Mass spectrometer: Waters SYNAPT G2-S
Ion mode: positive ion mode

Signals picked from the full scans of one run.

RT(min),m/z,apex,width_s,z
14.20,1112.610,1.6e3,5,-
14.20,1099.199,1.5e3,9,-
14.20,985.278,1.5e3,10,-
14.20,140.952,1.4e3,19,-
14.20,1037.025,1.4e3,9,3
14.20,1167.327,1.4e3,8,-
14.20,985.122,1.3e3,19,-
14.20,1049.636,1.3e3,6,-
14.20,985.542,1.2e3,10,-
14.20,192.940,1.1e3,4,-
14.20,1170.631,1.1e3,5,-
14.20,1170.396,1.0e3,14,-
14.20,125.964,9.9e2,6,-
14.21,1099.845,2.2e3,9,-
14.21,1169.202,2.0e3,11,-
14.21,1112.378,2.0e3,14,-
14.21,1039.622,1.9e3,17,1
14.21,1050.417,1.9e3,11,3
14.21,1112.435,1.9e3,13,-
14.21,984.848,1.9e3,16,-
14.21,1112.480,1.8e3,6,-
14.21,1099.424,1.7e3,15,-
14.21,1099.604,1.7e3,12,-
14.21,1181.894,1.6e3,13,-
14.21,1168.635,1.5e3,8,-
14.21,1111.380,1.4e3,6,-
14.21,1037.958,1.4e3,19,2
14.21,850.516,1.4e3,11,-
14.21,1112.499,1.4e3,7,-
14.21,1169.019,1.4e3,19,-
14.21,1112.555,1.3e3,17,-
14.21,1039.382,1.3e3,12,-
14.21,986.017,1.3e3,13,-
14.21,1050.352,1.3e3,12,3
14.21,1167.952,1.2e3,9,2
14.21,1038.808,1.2e3,10,-
14.21,1049.522,1.2e3,15,-
14.21,1182.027,1.2e3,16,-
14.21,1101.015,1.1e3,10,-
14.21,1101.320,1.1e3,13,-
